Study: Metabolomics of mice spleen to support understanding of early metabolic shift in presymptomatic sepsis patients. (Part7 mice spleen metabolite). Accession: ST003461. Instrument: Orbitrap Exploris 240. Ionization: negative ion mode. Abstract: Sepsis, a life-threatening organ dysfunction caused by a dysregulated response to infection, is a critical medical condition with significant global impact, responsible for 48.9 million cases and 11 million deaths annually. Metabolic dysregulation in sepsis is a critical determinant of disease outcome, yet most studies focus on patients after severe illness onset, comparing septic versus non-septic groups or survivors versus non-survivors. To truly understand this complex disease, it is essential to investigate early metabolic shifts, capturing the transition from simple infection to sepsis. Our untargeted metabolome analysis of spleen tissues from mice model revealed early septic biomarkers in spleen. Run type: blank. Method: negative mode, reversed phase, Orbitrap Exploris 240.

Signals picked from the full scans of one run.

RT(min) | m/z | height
10.81 | 128.871 | 2.7e4
10.81 | 728.811 | 2.5e4
10.82 | 417.849 | 4.3e4
10.82 | 756.741 | 3.7e4
10.82 | 330.899 | 3.7e4
10.82 | 154.974 | 3.3e4
10.82 | 744.784 | 3.2e4
10.82 | 187.842 | 2.9e4
10.82 | 320.834 | 2.8e4
10.83 | 102.934 | 8.4e4
10.83 | 557.337 | 7.7e4
10.83 | 318.798 | 5.1e4
10.83 | 136.906 | 3.9e4
10.83 | 178.904 | 3.7e4
10.83 | 530.792 | 3.3e4
10.83 | 481.793 | 3.3e4
10.83 | 347.841 | 2.4e4
10.84 | 468.816 | 4.1e4
10.84 | 224.908 | 3.9e4
10.84 | 464.164 | 3.4e4
10.84 | 488.780 | 3.2e4
10.84 | 104.929 | 3.2e4
10.84 | 594.838 | 3.0e4
10.85 | 156.895 | 3.6e4
10.85 | 306.859 | 3.1e4
10.85 | 206.979 | 2.7e4
10.85 | 630.764 | 2.6e4
10.86 | 617.768 | 4.2e4
10.86 | 690.748 | 3.8e4
10.86 | 147.935 | 3.6e4
10.86 | 816.709 | 3.6e4
10.86 | 174.952 | 3.4e4
10.86 | 191.946 | 3.0e4
10.86 | 328.891 | 3.0e4
10.86 | 314.848 | 2.8e4
10.87 | 557.813 | 3.2e4
10.87 | 657.716 | 2.8e4
10.87 | 598.780 | 2.7e4
10.88 | 538.801 | 4.7e4
10.88 | 100.953 | 3.4e4
10.88 | 186.114 | 3.3e4
10.88 | 337.876 | 2.6e4
10.88 | 612.748 | 2.3e4
10.90 | 175.942 | 4.9e4
10.90 | 209.919 | 4.3e4
10.90 | 228.897 | 2.7e4
10.90 | 275.879 | 2.6e4
10.91 | 669.750 | 3.9e4
10.91 | 507.876 | 3.5e4
10.91 | 679.705 | 3.4e4
10.91 | 860.678 | 3.3e4
10.91 | 246.908 | 3.2e4
10.92 | 159.887 | 4.7e4
10.92 | 224.909 | 4.2e4
10.92 | 147.942 | 4.0e4
10.92 | 187.936 | 2.4e4
10.92 | 218.869 | 2.2e4
10.93 | 274.960 | 4.7e4
10.93 | 271.874 | 3.9e4
10.93 | 276.896 | 3.8e4
10.93 | 324.908 | 3.1e4
10.93 | 256.920 | 2.9e4
10.93 | 806.755 | 2.8e4
10.94 | 327.906 | 3.7e4
10.94 | 561.865 | 2.9e4
10.95 | 464.803 | 5.2e4
10.95 | 601.363 | 5.0e4
10.95 | 149.004 | 4.0e4
10.95 | 414.851 | 3.4e4
10.95 | 320.834 | 3.2e4
10.96 | 489.825 | 4.8e4
10.96 | 398.886 | 3.5e4
10.96 | 262.858 | 3.2e4
10.96 | 417.848 | 3.1e4
10.96 | 330.827 | 2.4e4
10.97 | 248.922 | 3.8e4
10.97 | 123.911 | 3.4e4
10.98 | 624.707 | 3.5e4
10.98 | 530.791 | 3.4e4
10.98 | 641.776 | 3.3e4
10.98 | 678.796 | 3.2e4
10.98 | 402.851 | 2.3e4
10.98 | 174.865 | 2.2e4
10.99 | 544.819 | 3.8e4
11.00 | 348.839 | 2.9e4
11.02 | 748.724 | 3.3e4
11.02 | 437.814 | 3.3e4
11.02 | 550.799 | 3.2e4
11.02 | 131.944 | 3.2e4
11.03 | 519.778 | 3.8e4
11.03 | 452.923 | 3.7e4
11.03 | 594.838 | 3.6e4
11.03 | 157.863 | 3.6e4
11.03 | 321.889 | 3.2e4
11.03 | 522.776 | 3.0e4
11.03 | 166.994 | 2.9e4
11.03 | 790.696 | 2.8e4
11.03 | 180.919 | 2.7e4
11.03 | 520.910 | 2.7e4
11.03 | 221.842 | 2.6e4
11.04 | 104.929 | 4.5e4
11.04 | 333.865 | 3.0e4
11.04 | 319.890 | 2.9e4
11.04 | 251.914 | 2.9e4
11.04 | 538.826 | 2.8e4
11.04 | 203.074 | 2.7e4
11.05 | 174.926 | 5.1e4
11.05 | 149.004 | 4.1e4
11.05 | 271.228 | 4.0e4
11.05 | 171.947 | 3.5e4
11.05 | 526.810 | 3.0e4
11.05 | 557.815 | 3.0e4
11.05 | 367.877 | 2.7e4
11.05 | 211.925 | 2.6e4
11.06 | 102.934 | 7.6e4
11.06 | 744.784 | 3.6e4
11.06 | 488.808 | 2.6e4
11.07 | 214.926 | 3.4e4
11.07 | 182.902 | 3.2e4
11.07 | 468.816 | 3.1e4
11.07 | 206.979 | 2.9e4
11.07 | 246.908 | 2.5e4
11.08 | 212.921 | 5.6e4
11.08 | 160.893 | 4.3e4
11.08 | 582.881 | 3.7e4
11.08 | 597.790 | 3.7e4
11.08 | 535.807 | 3.4e4
11.08 | 692.741 | 2.8e4
11.09 | 201.867 | 4.9e4
11.09 | 165.894 | 4.1e4
11.09 | 235.827 | 3.7e4
11.09 | 284.878 | 3.5e4
11.09 | 259.872 | 3.4e4
11.09 | 142.929 | 3.3e4
11.09 | 176.949 | 3.3e4
11.09 | 466.796 | 3.3e4
11.09 | 89.005 | 3.0e4
11.09 | 306.908 | 3.0e4
11.09 | 492.795 | 2.4e4
11.10 | 174.952 | 3.8e4
11.10 | 418.846 | 3.6e4
11.10 | 228.897 | 3.3e4
11.10 | 365.884 | 3.2e4
11.10 | 186.114 | 2.2e4
11.12 | 290.890 | 3.3e4
11.12 | 344.864 | 3.1e4
11.13 | 276.896 | 3.3e4
11.13 | 756.741 | 3.2e4
11.13 | 191.946 | 2.8e4
11.13 | 403.849 | 2.7e4
11.13 | 236.879 | 2.7e4
11.13 | 332.885 | 2.4e4
11.14 | 340.203 | 4.6e4
11.14 | 539.825 | 3.7e4
11.14 | 343.893 | 3.4e4
11.14 | 260.902 | 3.3e4
11.14 | 170.833 | 3.3e4
11.14 | 186.934 | 3.0e4
11.14 | 324.846 | 2.5e4
11.14 | 314.848 | 2.5e4
11.15 | 270.971 | 5.0e4
11.15 | 184.890 | 4.2e4
11.15 | 330.899 | 3.1e4
11.15 | 388.890 | 2.6e4
11.15 | 191.937 | 2.5e4
11.16 | 102.934 | 8.3e4
11.16 | 790.695 | 3.4e4
11.16 | 556.791 | 2.9e4
11.16 | 209.929 | 2.6e4
11.17 | 355.849 | 4.6e4
11.17 | 417.848 | 3.7e4
11.17 | 450.842 | 3.5e4
11.17 | 402.852 | 2.8e4
11.17 | 199.894 | 2.7e4
11.18 | 297.925 | 3.9e4
11.18 | 624.707 | 3.7e4
11.18 | 154.974 | 2.9e4
11.18 | 318.872 | 2.6e4
11.19 | 657.717 | 3.4e4
11.19 | 477.779 | 2.8e4
11.20 | 117.000 | 4.3e4
11.20 | 483.792 | 4.1e4
11.20 | 318.798 | 3.8e4
11.20 | 248.922 | 3.8e4
11.20 | 147.942 | 2.9e4
11.20 | 480.793 | 2.7e4
11.21 | 463.890 | 4.0e4
11.21 | 208.977 | 3.0e4
11.21 | 102.957 | 2.7e4
11.22 | 550.800 | 3.9e4
11.22 | 100.905 | 3.3e4
11.22 | 130.984 | 2.6e4
11.24 | 100.953 | 3.4e4
11.24 | 147.935 | 3.2e4
11.24 | 407.879 | 3.2e4
11.24 | 579.813 | 3.1e4
11.24 | 320.834 | 2.9e4
11.24 | 148.939 | 2.5e4
11.25 | 204.897 | 3.4e4
11.25 | 744.785 | 2.9e4
11.26 | 327.906 | 3.7e4
11.26 | 162.933 | 3.2e4
11.26 | 189.940 | 3.1e4
11.26 | 347.841 | 3.0e4
11.26 | 176.949 | 3.0e4
11.26 | 454.135 | 2.8e4
11.26 | 126.905 | 2.6e4
11.27 | 83.931 | 7.4e4
11.27 | 127.942 | 5.5e4
11.27 | 147.947 | 5.4e4
11.27 | 158.939 | 4.9e4
11.27 | 171.947 | 4.7e4
11.27 | 114.949 | 3.6e4
11.27 | 165.894 | 3.5e4
11.27 | 494.816 | 3.1e4
11.27 | 426.103 | 3.0e4
11.27 | 350.858 | 3.0e4
11.27 | 328.891 | 2.9e4
11.27 | 292.883 | 2.5e4
11.28 | 121.923 | 4.1e4
11.28 | 290.890 | 3.2e4
11.28 | 488.808 | 2.3e4
11.29 | 146.884 | 3.9e4
11.29 | 538.801 | 3.2e4
11.29 | 260.902 | 3.2e4
11.29 | 123.911 | 3.1e4
11.29 | 591.763 | 3.1e4
11.29 | 553.876 | 3.0e4
11.29 | 187.947 | 2.7e4
11.30 | 468.816 | 4.8e4
11.30 | 275.880 | 3.3e4
11.30 | 790.696 | 3.3e4
11.30 | 299.824 | 2.8e4
11.30 | 228.897 | 2.7e4
11.30 | 405.849 | 2.4e4
11.31 | 102.933 | 6.8e4
11.31 | 216.870 | 3.7e4
11.31 | 384.874 | 3.5e4
11.31 | 119.033 | 3.4e4
11.31 | 204.974 | 2.5e4
11.31 | 369.877 | 2.4e4
11.32 | 318.891 | 3.0e4
11.32 | 667.705 | 2.7e4
11.32 | 786.674 | 2.7e4
11.32 | 402.851 | 2.5e4
11.33 | 214.880 | 4.0e4
11.33 | 156.895 | 3.4e4
11.33 | 535.807 | 3.1e4
11.33 | 321.889 | 2.9e4
11.33 | 550.800 | 2.8e4
11.33 | 618.736 | 2.2e4
11.35 | 101.981 | 4.1e4
11.35 | 365.884 | 3.8e4
11.35 | 244.884 | 2.8e4
11.36 | 181.907 | 4.3e4
11.36 | 527.808 | 3.6e4
11.36 | 594.838 | 3.5e4
11.36 | 276.896 | 3.5e4
11.36 | 214.926 | 3.3e4
11.36 | 147.942 | 2.9e4
11.36 | 517.779 | 2.8e4
11.37 | 544.819 | 4.6e4
11.37 | 766.696 | 3.3e4
11.37 | 170.833 | 3.1e4
11.37 | 522.776 | 2.8e4
11.37 | 562.778 | 2.5e4
11.38 | 463.890 | 3.6e4
11.38 | 481.793 | 3.5e4
11.38 | 238.858 | 3.5e4
11.38 | 203.074 | 3.1e4
11.38 | 306.859 | 2.8e4
11.40 | 87.925 | 5.2e4
11.40 | 306.908 | 3.7e4
11.40 | 538.826 | 3.6e4
11.40 | 285.853 | 3.2e4
11.40 | 320.834 | 2.6e4
11.41 | 187.097 | 3.7e4
11.41 | 611.717 | 3.1e4
11.41 | 404.954 | 3.1e4
11.41 | 530.791 | 3.0e4
11.41 | 493.855 | 2.4e4
11.42 | 102.934 | 8.2e4
11.42 | 372.901 | 4.5e4
11.42 | 669.749 | 4.3e4
11.42 | 114.949 | 2.7e4
11.42 | 480.793 | 2.5e4
11.42 | 181.977 | 2.4e4
11.43 | 278.890 | 5.6e4
11.43 | 228.897 | 3.3e4
11.43 | 187.873 | 3.1e4
11.43 | 324.846 | 2.3e4
11.44 | 260.917 | 4.7e4
11.44 | 518.831 | 4.0e4
11.44 | 495.791 | 3.8e4
11.44 | 271.874 | 3.7e4
11.44 | 149.004 | 3.6e4
11.44 | 83.931 | 3.3e4
11.44 | 206.979 | 3.2e4
11.46 | 349.867 | 5.8e4
11.46 | 519.778 | 4.4e4
11.46 | 493.819 | 3.7e4
11.46 | 319.890 | 3.4e4
11.46 | 209.929 | 3.1e4
11.46 | 141.936 | 2.9e4
11.46 | 418.846 | 2.8e4
11.47 | 102.933 | 7.1e4
11.47 | 598.854 | 5.3e4
11.47 | 474.193 | 4.6e4
11.47 | 541.824 | 3.7e4
11.47 | 507.876 | 3.6e4
11.47 | 325.906 | 3.1e4
11.47 | 237.959 | 2.4e4
11.47 | 533.808 | 2.3e4
11.48 | 437.814 | 2.7e4
11.48 | 744.785 | 2.6e4
11.48 | 657.718 | 2.5e4
11.49 | 790.696 | 3.7e4
11.49 | 343.893 | 3.4e4
11.49 | 679.704 | 2.8e4
11.49 | 466.796 | 2.8e4
11.50 | 333.864 | 3.9e4
11.50 | 452.923 | 3.9e4
11.50 | 582.881 | 3.0e4
11.50 | 351.904 | 2.8e4
11.50 | 208.977 | 2.7e4
11.50 | 588.819 | 2.5e4
11.51 | 224.909 | 4.6e4
11.51 | 178.904 | 4.0e4
11.51 | 320.834 | 3.6e4
11.51 | 617.767 | 3.2e4
11.51 | 270.971 | 3.2e4
11.51 | 538.801 | 3.0e4
11.51 | 344.864 | 3.0e4
11.51 | 147.935 | 2.9e4
11.51 | 756.740 | 2.6e4
11.52 | 327.906 | 4.1e4
11.52 | 262.858 | 3.7e4
11.52 | 132.923 | 3.6e4
11.52 | 221.843 | 2.7e4
11.52 | 186.114 | 2.5e4
11.53 | 390.873 | 4.5e4
11.53 | 394.818 | 3.9e4
11.53 | 191.946 | 3.8e4
11.53 | 119.033 | 3.7e4
11.54 | 102.934 | 6.9e4
11.54 | 669.750 | 3.8e4
11.54 | 365.884 | 3.5e4
11.55 | 173.876 | 4.3e4
11.55 | 121.923 | 3.7e4
11.55 | 678.797 | 3.0e4
11.55 | 275.879 | 2.8e4
11.55 | 152.978 | 2.6e4
11.56 | 218.952 | 4.5e4
11.56 | 266.896 | 4.2e4
11.56 | 261.881 | 3.1e4
11.56 | 154.974 | 3.0e4
11.56 | 526.810 | 2.9e4
11.56 | 161.885 | 2.6e4
11.58 | 738.767 | 5.4e4
11.58 | 214.926 | 3.2e4
11.58 | 450.842 | 2.5e4
11.59 | 166.994 | 3.9e4
11.59 | 324.847 | 3.3e4
11.59 | 451.808 | 3.3e4
11.59 | 606.735 | 3.2e4
11.60 | 102.934 | 7.8e4
11.60 | 175.961 | 6.4e4
11.60 | 171.947 | 4.6e4
11.60 | 284.878 | 3.9e4
11.60 | 131.944 | 3.8e4
11.60 | 142.929 | 3.4e4
11.60 | 222.841 | 3.4e4
11.60 | 136.906 | 3.3e4
11.60 | 454.135 | 3.2e4
11.60 | 246.908 | 3.2e4
11.60 | 130.940 | 2.4e4
11.61 | 200.859 | 9.0e4
11.61 | 146.884 | 4.5e4
11.61 | 126.874 | 4.1e4
11.61 | 271.228 | 3.4e4
11.61 | 217.872 | 2.6e4
11.62 | 579.813 | 3.2e4
11.62 | 398.887 | 2.7e4
11.62 | 488.808 | 2.6e4
11.62 | 187.097 | 2.6e4
11.63 | 172.894 | 4.5e4
11.63 | 407.879 | 3.6e4
11.63 | 176.949 | 3.6e4
11.63 | 437.814 | 3.5e4
11.63 | 318.891 | 3.4e4
11.63 | 181.908 | 2.6e4
11.64 | 672.780 | 4.9e4
11.64 | 214.880 | 3.9e4
11.64 | 324.908 | 3.3e4
11.64 | 860.678 | 3.3e4
11.64 | 237.959 | 3.3e4
11.64 | 330.899 | 3.1e4
11.64 | 464.164 | 2.9e4
11.64 | 180.919 | 2.8e4
11.64 | 591.762 | 2.7e4
